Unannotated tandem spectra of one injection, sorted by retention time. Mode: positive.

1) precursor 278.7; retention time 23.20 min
166.8:999 148.8:180 278.8:130 180.6:121 196.0:95 148.0:40 249.8:37

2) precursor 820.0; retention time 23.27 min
415.6:999 597.2:665 713.7:660 458.8:647 502.5:605 425.7:338 476.9:235 708.0:230 276.9:226 553.5:217

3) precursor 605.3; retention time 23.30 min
595.0:999 549.2:769 493.1:581 425.6:296 514.2:183 278.8:175 483.0:174 464.1:161 478.3:133 596.0:116

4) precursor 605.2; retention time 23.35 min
595.1:999 549.1:653 493.0:362 425.5:175 409.7:166 482.7:100 362.2:98 437.1:94 417.5:74 478.2:69

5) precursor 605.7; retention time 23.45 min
595.1:999 493.2:866 549.2:712 425.8:610 596.1:228 369.6:207 482.8:191 549.8:178 418.3:130 313.7:109

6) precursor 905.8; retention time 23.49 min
428.7:999 358.4:576 325.0:269 354.9:224 698.9:216 599.8:178 386.1:123 284.4:111 502.7:102 356.6:84

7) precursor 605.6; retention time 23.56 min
595.0:999 549.3:523 493.2:444 425.7:190 483.1:161 369.6:110 596.0:81 410.0:71 514.4:70 437.2:56

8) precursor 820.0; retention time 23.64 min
721.1:999 669.0:931 531.5:822 334.9:781 578.8:610 623.7:586 411.5:460 645.5:357 624.5:289 707.4:267

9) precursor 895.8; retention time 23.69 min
784.3:999 766.2:611 654.3:541 505.1:254 488.3:171 649.7:167 536.5:159 520.0:146 537.7:112 877.4:103

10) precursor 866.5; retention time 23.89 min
475.0:999 506.5:640 491.8:306 492.6:259 490.9:186 505.7:170 334.6:165 476.1:144 507.6:87 366.2:85

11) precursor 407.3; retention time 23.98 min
166.7:999 278.8:913 343.3:768 406.9:540 276.9:448 294.1:348 326.9:285 164.5:274 148.9:272 133.0:237

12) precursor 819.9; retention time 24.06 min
624.2:999 804.7:748 445.7:688 721.6:577 758.5:568 429.0:539 713.4:433 553.8:426 801.4:398 760.1:391

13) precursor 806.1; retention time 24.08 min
414.1:999 415.0:464 413.1:270 733.2:86 553.5:75 707.2:64 759.0:61 506.3:51 483.2:46 551.8:44

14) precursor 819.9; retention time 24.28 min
396.2:999 819.5:596 732.0:423 713.6:381 542.1:372 637.6:366 269.6:343 477.0:335 801.1:328 707.3:281

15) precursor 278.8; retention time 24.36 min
166.8:999 148.9:549 233.9:230 205.6:108 163.0:90 147.6:67 204.1:53

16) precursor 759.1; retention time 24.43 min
298.5:999 502.7:618 428.8:496 280.9:253 358.5:244 312.6:164 414.8:144 266.8:122 327.1:101 299.3:98

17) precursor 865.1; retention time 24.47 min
475.0:999 506.7:754 506.0:751 492.3:418 334.6:280 380.3:269 352.5:197 490.6:156 504.8:142 491.3:113

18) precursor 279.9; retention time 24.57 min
166.9:999 148.9:182 204.7:102 167.7:71 280.1:61 264.9:46 166.0:43 149.9:36 262.7:30

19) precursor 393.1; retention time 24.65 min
149.0:999 150.0:628 279.7:624 166.7:395 278.9:308 167.7:247 261.5:141 280.7:112 260.3:71 151.0:62

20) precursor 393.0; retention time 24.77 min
149.0:999 279.7:834 166.7:558 150.0:455 167.7:289 278.7:256 261.6:163 260.7:105 151.1:73 280.7:59

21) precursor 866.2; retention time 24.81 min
506.3:999 475.0:924 492.4:409 334.5:262 491.7:216 352.6:207 505.3:160 491.0:151 366.5:136 380.3:102

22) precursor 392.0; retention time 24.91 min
149.0:999 278.7:746 166.7:575 260.5:153 180.7:67 112.6:62 163.0:59 259.3:29 150.0:21 277.7:20

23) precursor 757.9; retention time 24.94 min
675.8:999 645.2:739 565.2:682 297.9:370 717.2:278 266.8:264 599.7:250 758.0:250 662.2:239 503.0:226

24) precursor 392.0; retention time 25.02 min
149.0:999 278.7:772 166.7:491 260.5:166 162.9:51 180.7:22 112.5:19 277.4:17 259.0:14 149.8:12

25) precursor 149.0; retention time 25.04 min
116.7:999 134.6:220 149.1:211 130.4:121 115.9:82 103.0:65 129.6:60 120.9:55

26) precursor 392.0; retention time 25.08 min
149.0:999 278.7:699 166.7:417 260.5:176 162.9:39 150.0:33 259.0:30 180.6:29 279.8:29 112.6:27

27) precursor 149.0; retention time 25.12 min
116.6:999 129.9:518 134.5:222 73.0:83 133.4:72 92.6:59 114.6:54 102.8:42 121.1:36 130.9:30

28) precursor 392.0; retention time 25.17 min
149.0:999 278.7:676 166.8:544 260.4:145 163.0:43 180.9:35 112.8:24 279.8:23 167.8:18 150.2:16

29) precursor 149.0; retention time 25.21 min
116.7:999 134.6:290 129.8:191 121.1:131 130.6:95 86.4:82 73.1:58 102.7:36 57.6:29 146.7:26

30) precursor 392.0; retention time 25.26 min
149.0:999 278.7:774 166.8:619 260.4:185 112.7:40 163.0:38 150.1:31 180.7:30 279.6:20 277.2:15

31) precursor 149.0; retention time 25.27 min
116.6:999 134.4:431 104.9:118 148.9:68 129.6:65 115.9:51

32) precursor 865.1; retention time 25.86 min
475.0:999 506.5:750 491.7:631 505.9:288 334.7:240 348.9:207 505.0:193 352.4:173 362.6:136 779.2:119

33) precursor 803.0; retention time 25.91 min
668.8:999 622.2:668 608.0:431 740.0:223 300.7:183 739.1:141 615.9:132 552.4:124 673.0:45

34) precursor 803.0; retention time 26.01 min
702.2:999 609.4:583 338.7:513 759.2:489 788.2:445 475.9:386 492.5:326 545.0:263 749.1:232 503.5:162

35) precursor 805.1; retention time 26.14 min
414.1:999 413.1:971 412.2:105 301.9:39 515.8:36 536.1:36 439.8:23

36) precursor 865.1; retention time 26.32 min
506.2:999 475.0:676 492.4:247 366.4:232 491.6:200 334.9:197 334.1:156 351.8:130 490.8:111 352.6:100

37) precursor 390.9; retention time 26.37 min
149.0:999 278.7:663 166.7:543 260.4:214 112.6:51 180.7:50 163.0:41 259.3:12 142.0:10

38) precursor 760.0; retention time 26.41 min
298.5:999 299.6:792 503.9:560 312.5:404 429.9:372 281.0:368 502.8:362 358.6:328 428.8:316 284.7:224

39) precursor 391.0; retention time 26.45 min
149.0:999 278.7:634 166.7:474 260.4:184 180.6:58 163.0:54 112.7:30 258.8:18

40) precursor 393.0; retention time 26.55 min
149.0:999 279.7:761 150.0:656 166.7:655 278.8:372 167.8:248 261.6:143 112.6:107 260.9:104 280.8:60

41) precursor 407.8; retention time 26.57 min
278.6:999 149.0:445 388.8:251 176.9:196 375.7:146 268.8:107 274.7:95 389.4:95 133.7:73 395.3:66

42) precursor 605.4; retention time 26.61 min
595.0:999 425.5:700 549.3:484 493.1:334 369.8:194 482.6:187 384.8:127 514.2:89 477.9:85 329.4:80

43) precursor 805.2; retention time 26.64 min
413.2:999 414.2:980 506.5:102 766.8:34 619.4:33 656.2:23 646.9:19 773.5:13 357.1:12

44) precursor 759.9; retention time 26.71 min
298.7:999 299.6:865 503.8:805 429.8:751 298.1:739 428.9:539 280.9:531 358.5:489 359.6:473 282.0:456

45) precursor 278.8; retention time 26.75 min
166.7:999 162.9:272 148.9:235 204.9:179 165.9:62 238.7:45 148.2:39 180.6:36 163.6:34 200.9:26

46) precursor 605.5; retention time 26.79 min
595.0:999 549.1:747 425.6:484 493.2:362 596.1:164 278.7:124 369.6:112 482.9:106 313.8:102 362.6:98

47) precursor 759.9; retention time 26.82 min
298.6:999 503.7:829 502.8:489 358.6:435 299.6:428 429.9:320 312.6:315 359.5:213 266.8:208 415.9:183

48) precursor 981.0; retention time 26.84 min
429.8:999 503.8:913 298.2:887 390.5:521 354.7:380 981.0:377 428.7:250 415.7:214 355.8:204 648.6:199

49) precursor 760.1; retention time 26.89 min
298.4:999 299.5:667 503.8:457 280.9:404 312.4:355 502.9:299 504.7:296 282.0:274 428.7:272 282.7:235

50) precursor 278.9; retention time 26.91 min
166.6:999 149.0:365 260.9:124 102.3:81 204.1:68 228.8:26 150.1:26

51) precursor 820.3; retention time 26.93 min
302.7:999 769.9:566 768.6:280 771.8:248 707.6:247 367.3:246 533.2:240 618.9:222 638.3:169 475.2:156

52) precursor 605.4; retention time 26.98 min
595.0:999 493.0:929 549.2:697 425.5:603 369.8:312 313.7:248 482.8:198 306.7:176 447.1:98 437.6:89

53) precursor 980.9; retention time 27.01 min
344.3:999 357.6:541 372.5:515 358.4:348 503.7:334 280.6:273 345.6:272 342.3:245 943.3:212 503.1:205

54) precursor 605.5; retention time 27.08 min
595.0:999 425.6:569 493.1:386 549.1:359 369.7:254 596.1:193 493.7:164 483.0:134 418.3:133 313.6:132

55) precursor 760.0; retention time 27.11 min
298.6:999 503.8:388 299.7:322 429.9:220 502.9:209 281.0:205 359.5:193 428.8:189 266.9:170 282.0:154

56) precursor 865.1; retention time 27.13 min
506.2:999 491.9:645 397.8:476 366.7:439 334.7:399 348.8:389 490.9:384 505.6:334 352.3:304 475.1:289

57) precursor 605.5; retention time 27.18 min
595.0:999 549.3:767 493.0:527 425.7:375 482.9:200 596.0:190 493.7:121 514.2:120 385.1:116 369.8:104

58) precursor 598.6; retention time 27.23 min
541.7:999 466.8:548 418.5:475 468.1:454 485.4:433 386.0:373 417.6:369 305.7:367 354.3:313 579.7:307

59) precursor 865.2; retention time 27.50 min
475.0:999 505.8:496 506.5:380 491.4:371 492.3:370 352.1:216 380.4:205 865.6:171 334.7:152 488.7:117

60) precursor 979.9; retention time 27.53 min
358.5:999 502.7:778 344.5:720 429.0:583 325.0:575 354.8:571 281.1:476 947.9:440 369.4:425 735.1:374

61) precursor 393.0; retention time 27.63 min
149.0:999 279.8:719 149.9:608 166.7:539 167.8:382 261.5:242 278.8:222 260.4:125 280.7:117 163.3:57

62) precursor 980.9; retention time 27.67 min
344.4:999 428.9:869 296.6:819 359.5:696 415.3:575 358.6:528 298.2:414 944.4:398 402.8:381 312.5:304

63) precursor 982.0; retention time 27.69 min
358.6:999 428.7:733 430.7:715 504.8:443 356.8:381 359.6:369 344.6:329 300.5:298 325.2:276 342.2:255

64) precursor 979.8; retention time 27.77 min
502.9:999 979.6:676 358.0:431 281.0:339 418.3:296 649.5:263 942.3:240 372.2:216 428.8:207 962.6:164

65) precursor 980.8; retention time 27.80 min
429.6:999 981.0:670 358.3:598 325.2:588 576.8:554 428.9:538 327.9:364 535.7:347 371.7:341 503.7:326

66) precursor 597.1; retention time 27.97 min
579.0:999 498.4:903 466.6:758 484.7:750 354.5:739 186.2:514 361.6:492 177.7:452 541.0:387 416.6:249

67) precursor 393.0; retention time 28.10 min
149.0:999 279.8:563 150.0:536 166.8:507 278.8:358 167.7:210 261.3:113 180.8:82 150.7:73 181.7:49

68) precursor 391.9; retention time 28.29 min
149.0:999 278.7:745 166.8:636 260.4:182 180.5:28 259.6:23 112.7:20 162.9:19 261.1:13 150.1:12

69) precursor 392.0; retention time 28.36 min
149.0:999 278.7:681 166.7:498 260.6:111 112.4:44 260.0:33 180.5:21 259.1:20 162.9:19 150.0:19

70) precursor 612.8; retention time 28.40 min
356.8:999 385.5:616 341.0:410 300.9:362 253.8:278 269.0:220 388.8:211 462.1:175 286.7:159 506.2:147

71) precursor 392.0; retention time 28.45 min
149.0:999 278.7:648 166.8:508 260.5:149 259.8:43 112.6:31 166.0:23 279.8:19 150.1:16

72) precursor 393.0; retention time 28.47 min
149.0:999 279.8:766 150.0:409 166.7:405 278.8:293 167.7:224 260.8:125 261.5:61 280.6:56 112.7:47

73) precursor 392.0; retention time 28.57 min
149.0:999 278.7:624 166.8:427 260.5:141 112.7:42 150.0:24 259.6:21 279.7:21 166.0:15 180.8:15

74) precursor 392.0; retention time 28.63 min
149.0:999 166.7:516 278.7:498 260.5:123 279.8:30 112.6:29 121.0:17 149.9:16 259.2:15 111.9:11

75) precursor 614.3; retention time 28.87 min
569.1:999 498.7:628 610.8:569 184.7:514 501.0:390 437.0:365 463.9:355 457.1:350 387.9:311 462.6:264

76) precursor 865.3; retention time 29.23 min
475.1:999 492.3:333 352.5:199 569.3:152 487.6:129 350.1:126 481.7:105 349.1:95 505.0:94 334.8:79

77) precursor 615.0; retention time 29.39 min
569.1:999 456.8:379 259.5:203 576.2:187 370.1:165 480.8:128 211.5:105 612.1:104 315.6:85 371.4:85

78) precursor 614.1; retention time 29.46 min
463.0:999 498.7:701 610.3:517 575.0:413 418.6:399 377.2:363 283.9:357 568.9:307 575.9:304 193.5:269

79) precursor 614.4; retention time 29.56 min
569.1:999 575.0:502 576.1:491 436.5:427 464.3:421 499.8:333 315.4:261 463.0:240 406.4:230 498.2:224

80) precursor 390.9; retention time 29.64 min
149.0:999 278.7:684 166.8:536 260.4:105 166.1:38 259.8:34 112.7:19

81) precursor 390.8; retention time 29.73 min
149.0:999 278.7:601 166.7:497 260.5:165 259.9:34 277.8:21 112.6:18 120.9:14 180.6:13

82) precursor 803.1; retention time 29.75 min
729.0:999 526.8:210 760.4:168 412.8:159 769.8:132 518.3:119 690.5:115 356.0:61 614.4:45

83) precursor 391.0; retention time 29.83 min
149.0:999 166.7:594 278.7:562 260.4:146 277.7:36 112.7:33 259.1:17 148.4:16 120.7:13 165.7:12

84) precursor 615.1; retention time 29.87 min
569.0:999 456.8:462 427.5:314 357.7:287 577.0:242 575.8:205 371.2:168 570.2:134 387.8:134 519.4:130

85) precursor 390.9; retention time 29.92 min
149.0:999 278.7:591 166.7:554 260.4:114 112.5:14 258.8:13 278.0:11

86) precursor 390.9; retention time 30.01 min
149.0:999 278.8:545 166.8:488 260.4:118 278.1:48 166.0:11

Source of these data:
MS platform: LCQ Advantage
Preparation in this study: Culture extracts fractionated into seven fractions (A-G), each run in triplicate; LC-MS/MS on an LCQ Advantage ion trap.
This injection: treatment: taurolithocholic acid (TLCA); run type: medium control
Study: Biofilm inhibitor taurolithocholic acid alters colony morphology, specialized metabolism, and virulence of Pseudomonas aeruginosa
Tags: Bile acids, biofilms, taurolithocholic acid
